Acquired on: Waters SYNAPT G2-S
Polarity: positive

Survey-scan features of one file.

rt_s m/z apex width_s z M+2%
497 430.156 2.6e4 17 1 -
497 401.250 1.9e4 14 - -
502 126.022 6.5e4 16 - -
502 414.000 4.3e4 21 1 18
502 288.985 2.4e4 21 - -
502 108.012 1.1e4 16 - -
505 276.144 3.5e5 17 1 2
505 311.160 1.6e5 17 1 -
505 258.134 1.4e5 21 1 -
505 230.139 1.0e5 21 1 -
505 773.075 8.6e4 17 1 28
505 402.126 3.0e4 17 1 -
505 132.102 1.7e4 21 - -
505 130.087 1.6e4 35 - -
505 191.139 1.6e4 30 - -
505 811.030 1.4e4 21 - -
505 789.044 1.4e4 17 1 -
505 188.139 1.3e4 25 - -
505 163.978 1.1e4 12 - -
505 294.154 1.1e4 17 - -
505 212.128 1.1e4 26 - -
505 148.097 1.1e4 30 - -
505 350.228 1.1e4 38 - -
505 398.031 1.1e4 21 - -
505 539.019 1.0e4 17 - -
509 427.139 1.7e5 12 - -
509 316.136 5.3e4 25 1 -
509 332.111 3.9e4 30 1 -
509 206.102 3.8e4 21 1 -
509 310.128 2.1e4 35 - -
509 302.219 2.0e4 16 - -
509 188.092 2.0e4 21 1 -
509 157.061 9.5e3 16 - -
514 248.150 2.2e6 14 1 1
514 211.069 2.5e5 12 - -
514 189.076 9.0e4 14 - -
514 136.062 7.9e4 12 - -
514 110.072 7.5e4 17 - -
514 156.077 3.2e4 17 - -
514 194.043 2.9e4 12 - -
514 407.228 1.8e4 17 1 -
514 103.039 1.8e4 14 - -
514 234.149 1.5e4 16 - -
514 617.361 1.5e4 17 - -
514 145.050 1.4e4 21 - -
514 144.066 1.2e4 21 - -
514 144.102 1.1e4 47 - -
518 323.039 1.2e6 14 - -
518 307.065 7.9e5 14 - -
518 153.041 1.4e5 14 - -
518 276.090 9.0e4 17 - -
518 348.170 7.8e4 17 - -
518 294.100 5.6e4 17 - -
518 203.053 4.8e4 17 - -
518 379.121 4.7e4 17 1 -
518 460.168 3.9e4 17 - -
518 389.132 3.3e4 14 - -
518 240.054 3.1e4 17 - -
518 395.094 2.5e4 17 - -
518 212.105 2.0e4 12 - -
518 263.074 1.5e4 17 - -
523 380.095 2.5e5 17 1 14
523 302.121 1.8e5 14 - -
523 364.121 1.7e5 17 - -
523 318.095 9.8e4 14 - -
523 277.090 6.3e4 17 - -
523 355.101 2.5e4 26 1 -
523 143.032 1.9e4 30 - -
523 307.043 1.8e4 30 - -
523 162.113 1.4e4 26 - -
523 391.100 1.0e4 17 - -
526 262.129 3.6e5 14 - -
526 244.118 1.7e5 14 - -
526 216.123 1.2e5 14 - -
526 795.363 8.7e4 21 - -
526 204.134 6.3e4 17 - -
526 157.098 4.4e4 17 - -
526 202.069 3.4e4 17 - -
526 118.087 2.3e4 17 - -
526 116.071 9.5e3 21 - -
531 326.122 4.2e4 21 1 -
531 516.313 3.4e4 12 - -
531 288.203 2.2e4 21 1 -
531 260.197 1.1e4 38 - -
531 241.155 1.0e4 68 1 -
535 186.106 2.5e6 17 1 3
535 230.096 1.2e6 12 1 -
535 457.168 4.9e5 12 1 -
535 497.138 4.7e5 12 - -
535 127.033 4.0e5 12 1 -
535 268.051 3.4e5 21 - -
535 252.078 8.5e4 17 - -
535 184.091 7.5e4 21 - -
535 479.150 7.2e4 17 - -
535 326.111 4.5e4 26 - -
535 310.116 4.2e4 12 - -
535 398.094 3.6e4 12 - -
535 354.105 1.5e4 26 - -
535 413.178 1.1e4 12 - -
535 244.075 1.1e4 16 - -
